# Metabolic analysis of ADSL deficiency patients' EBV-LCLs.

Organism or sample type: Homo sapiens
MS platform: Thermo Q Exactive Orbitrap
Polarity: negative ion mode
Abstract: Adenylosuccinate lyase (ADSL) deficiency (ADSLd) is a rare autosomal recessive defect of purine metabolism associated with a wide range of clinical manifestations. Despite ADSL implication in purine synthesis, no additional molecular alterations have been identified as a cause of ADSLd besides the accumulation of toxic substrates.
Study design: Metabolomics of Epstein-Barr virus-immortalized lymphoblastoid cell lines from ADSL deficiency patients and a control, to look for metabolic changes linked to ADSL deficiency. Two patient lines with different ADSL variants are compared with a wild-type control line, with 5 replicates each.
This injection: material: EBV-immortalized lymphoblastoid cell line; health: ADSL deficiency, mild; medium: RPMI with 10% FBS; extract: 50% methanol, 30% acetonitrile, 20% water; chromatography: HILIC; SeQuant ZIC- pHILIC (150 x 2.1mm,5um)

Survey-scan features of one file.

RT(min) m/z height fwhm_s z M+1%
18.45 134.970 1.1e5 15 - -
18.45 262.904 9.9e4 11 - -
18.45 196.906 8.2e4 14 - -
18.45 564.720 7.5e4 14 - -
18.45 190.892 6.3e4 6 - -
18.45 458.757 5.6e4 9 - -
18.45 117.955 5.6e4 19 - -
18.45 294.826 5.3e4 8 - -
18.47 116.962 2.5e5 5 - -
18.47 218.914 1.5e5 13 - -
18.47 156.940 1.4e5 19 - -
18.47 480.738 1.2e5 13 - -
18.47 182.910 8.3e4 11 - -
18.47 116.965 8.2e4 13 - -
18.47 360.798 6.9e4 13 - -
18.47 116.947 6.7e4 9 - -
18.47 376.801 5.4e4 13 - -
18.49 98.025 3.8e5 114 - -
18.49 125.900 1.5e5 17 - -
18.49 116.956 6.0e4 8 - -
18.49 194.949 5.9e4 14 - -
18.51 102.056 5.5e5 11 - -
18.51 123.902 4.5e5 100 - -
18.53 466.762 6.6e4 16 - -
18.55 129.092 5.1e5 47 - -
18.55 116.929 3.8e5 8 - -
18.57 216.907 4.8e4 13 - -
18.59 91.040 3.1e5 22 - -
18.59 114.938 5.7e4 9 - -
18.61 123.902 3.5e5 41 - -
18.61 432.816 1.9e5 10 - -
18.61 115.004 5.5e4 5 - -
18.64 122.968 5.4e5 14 - -
18.64 125.900 1.2e5 10 - -
18.64 219.187 9.3e4 46 - -
18.64 538.781 6.2e4 9 - -
18.64 290.988 5.1e4 262 - -
18.66 219.164 7.4e4 25 - -
18.66 344.853 6.8e4 17 - -
18.66 472.809 5.3e4 9 - -
